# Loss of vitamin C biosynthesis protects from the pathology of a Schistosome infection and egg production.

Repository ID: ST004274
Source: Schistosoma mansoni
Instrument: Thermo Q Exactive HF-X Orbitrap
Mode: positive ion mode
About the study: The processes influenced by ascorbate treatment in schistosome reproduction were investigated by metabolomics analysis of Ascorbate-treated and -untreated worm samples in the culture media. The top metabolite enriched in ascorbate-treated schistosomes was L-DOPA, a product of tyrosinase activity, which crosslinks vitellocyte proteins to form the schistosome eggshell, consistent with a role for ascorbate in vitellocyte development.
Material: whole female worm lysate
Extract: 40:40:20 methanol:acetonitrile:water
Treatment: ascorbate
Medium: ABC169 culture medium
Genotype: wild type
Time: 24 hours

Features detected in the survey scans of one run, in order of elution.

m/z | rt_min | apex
805.555 | 1.40 | 6.6e5
639.310 | 1.40 | 4.5e5
471.306 | 1.40 | 4.1e5
165.051 | 1.40 | 4.1e5
227.139 | 1.40 | 3.9e5
389.185 | 1.40 | 3.3e5
403.174 | 1.42 | 3.9e5
194.117 | 1.42 | 2.9e5
144.065 | 1.42 | 2.6e5
84.508 | 1.42 | 2.5e5
159.113 | 1.44 | 3.6e5
134.117 | 1.46 | 2.6e6
183.091 | 1.46 | 5.9e5
854.567 | 1.46 | 4.9e5
582.472 | 1.46 | 4.5e5
828.550 | 1.46 | 4.1e5
551.327 | 1.46 | 3.6e5
752.557 | 1.46 | 2.8e5
304.299 | 1.46 | 2.8e5
360.218 | 1.46 | 1.8e5
305.123 | 1.47 | 1.3e6
198.087 | 1.47 | 3.5e5
376.232 | 1.47 | 2.4e5
220.117 | 1.49 | 1.7e6
136.061 | 1.49 | 1.4e6
445.232 | 1.49 | 9.1e5
282.279 | 1.49 | 5.4e5
695.357 | 1.49 | 4.4e5
388.196 | 1.49 | 4.4e5
798.539 | 1.49 | 3.7e5
823.603 | 1.49 | 3.5e5
242.099 | 1.49 | 3.5e5
96.044 | 1.49 | 3.3e5
732.587 | 1.49 | 3.2e5
268.126 | 1.49 | 2.3e5
193.122 | 1.49 | 2.2e5
441.130 | 1.49 | 2.0e5
872.554 | 1.49 | 2.0e5
95.060 | 1.51 | 8.1e5
204.123 | 1.51 | 6.5e5
445.119 | 1.51 | 6.0e5
409.161 | 1.51 | 5.3e5
468.440 | 1.51 | 3.4e5
821.587 | 1.53 | 2.7e5
70.065 | 1.53 | 2.7e5
300.216 | 1.55 | 4.8e5
318.218 | 1.55 | 4.5e5
162.076 | 1.55 | 3.7e5
793.555 | 1.55 | 3.6e5
374.216 | 1.55 | 3.2e5
137.059 | 1.55 | 2.1e5
198.052 | 1.57 | 1.4e6
268.103 | 1.57 | 1.1e6
416.227 | 1.57 | 3.8e5
846.539 | 1.57 | 3.1e5
199.107 | 1.57 | 2.7e5
286.126 | 1.57 | 2.5e5
585.337 | 1.57 | 2.0e5
197.153 | 1.57 | 1.9e5
159.080 | 1.59 | 3.5e5
736.575 | 1.59 | 2.6e5
841.578 | 1.59 | 2.6e5
353.116 | 1.61 | 6.5e5
462.146 | 1.61 | 5.0e5
192.102 | 1.61 | 1.8e5
250.050 | 1.63 | 7.1e5
874.570 | 1.63 | 2.5e5
740.521 | 1.63 | 2.2e5
227.127 | 1.63 | 1.8e5
568.456 | 1.64 | 2.2e5
256.175 | 1.64 | 2.1e5
166.047 | 1.66 | 4.4e5
132.080 | 1.66 | 1.5e5
810.642 | 1.66 | 1.2e5
170.128 | 1.68 | 2.7e5
182.029 | 1.68 | 2.4e5
97.039 | 1.68 | 1.8e5
371.100 | 1.70 | 4.6e5
93.057 | 1.70 | 2.6e5
180.065 | 1.70 | 1.7e5
76.039 | 1.70 | 1.7e5
332.330 | 1.72 | 3.6e5
304.299 | 1.72 | 3.2e5
799.542 | 1.72 | 2.4e5
332.205 | 1.72 | 1.4e5
166.082 | 1.74 | 7.1e5
81.045 | 1.74 | 2.1e5
239.079 | 1.74 | 2.0e5
223.063 | 1.74 | 1.6e5
176.139 | 1.76 | 8.6e5
844.524 | 1.76 | 2.6e5
116.070 | 1.78 | 1.7e6
257.146 | 1.78 | 1.2e6
225.386 | 1.78 | 4.4e5
136.021 | 1.78 | 3.5e5
199.180 | 1.78 | 2.0e5
130.049 | 1.80 | 2.4e5
137.096 | 1.80 | 1.9e5
355.069 | 1.81 | 2.1e5
234.076 | 1.85 | 8.0e5
104.992 | 1.85 | 3.9e5
829.552 | 1.87 | 4.9e5
182.029 | 1.87 | 1.9e5
222.052 | 1.89 | 9.0e5
225.385 | 1.89 | 7.2e5
820.524 | 1.89 | 6.6e5
848.555 | 1.89 | 6.3e5
254.174 | 1.89 | 4.3e5
755.538 | 1.89 | 3.8e5
72.081 | 1.89 | 2.9e5
100.112 | 1.89 | 2.3e5
152.948 | 1.89 | 2.1e5
179.125 | 1.89 | 1.9e5
747.607 | 1.91 | 8.5e5
189.123 | 1.91 | 6.5e5
783.635 | 1.91 | 6.0e5
300.472 | 1.91 | 3.2e5
146.117 | 1.91 | 2.9e5
77.815 | 1.91 | 2.7e5
77.803 | 1.91 | 2.3e5
755.604 | 1.93 | 7.5e5
239.105 | 1.93 | 7.5e5
217.154 | 1.93 | 3.0e5
96.044 | 1.93 | 3.0e5
344.227 | 1.93 | 2.7e5
821.588 | 1.93 | 2.3e5
139.058 | 1.93 | 2.0e5
165.078 | 1.93 | 2.0e5
95.060 | 1.95 | 9.5e5
305.123 | 1.95 | 8.2e5
156.138 | 1.95 | 8.0e5
243.182 | 1.95 | 7.7e5
112.087 | 1.95 | 6.1e5
166.090 | 1.95 | 5.2e5
120.065 | 1.95 | 4.0e5
246.144 | 1.95 | 3.8e5
329.174 | 1.95 | 3.5e5
175.107 | 1.95 | 3.0e5
141.071 | 1.95 | 3.0e5
928.682 | 1.95 | 2.9e5
771.607 | 1.95 | 2.9e5
273.120 | 1.95 | 2.8e5
886.632 | 1.95 | 2.7e5
793.556 | 1.95 | 2.6e5
302.159 | 1.95 | 2.2e5
123.080 | 1.97 | 9.1e5
119.083 | 1.97 | 8.4e5
233.149 | 1.97 | 5.5e5
388.253 | 1.97 | 3.9e5
141.110 | 1.97 | 2.9e5
236.122 | 1.97 | 2.5e5
268.263 | 1.97 | 2.3e5
214.090 | 1.98 | 6.0e5
239.148 | 1.98 | 5.3e5
119.060 | 1.98 | 3.7e5
83.061 | 1.98 | 3.5e5
923.647 | 1.98 | 2.5e5
122.081 | 2.00 | 9.1e5
213.098 | 2.00 | 8.9e5
163.122 | 2.00 | 6.3e5
116.107 | 2.00 | 4.0e5
108.080 | 2.00 | 3.8e5
219.133 | 2.02 | 7.2e5
166.047 | 2.02 | 3.3e5
401.159 | 2.02 | 2.6e5
854.566 | 2.02 | 2.6e5
283.174 | 2.02 | 2.1e5
119.085 | 2.04 | 2.2e5
79.990 | 2.06 | 1.9e6
184.169 | 2.06 | 1.6e6
105.042 | 2.06 | 1.3e6
236.168 | 2.06 | 1.2e6
195.122 | 2.06 | 9.5e5
174.148 | 2.06 | 8.3e5
203.139 | 2.06 | 5.8e5
927.677 | 2.06 | 5.5e5
74.060 | 2.06 | 4.6e5
773.623 | 2.06 | 4.4e5
160.133 | 2.06 | 4.4e5
796.617 | 2.06 | 3.5e5
98.060 | 2.06 | 3.2e5
98.984 | 2.06 | 2.8e5
427.279 | 2.06 | 2.5e5
81.070 | 2.06 | 2.3e5
757.619 | 2.06 | 2.1e5
136.075 | 2.06 | 2.0e5
102.091 | 2.08 | 1.8e6
223.107 | 2.08 | 1.0e6
208.116 | 2.08 | 4.1e5
747.572 | 2.10 | 5.3e5
899.646 | 2.10 | 5.1e5
158.154 | 2.10 | 3.8e5
118.101 | 2.10 | 3.5e5
186.148 | 2.10 | 3.5e5
155.154 | 2.10 | 3.2e5
884.613 | 2.10 | 2.7e5
120.093 | 2.10 | 2.6e5
886.631 | 2.10 | 2.4e5
757.556 | 2.10 | 2.1e5
730.536 | 2.10 | 1.8e5
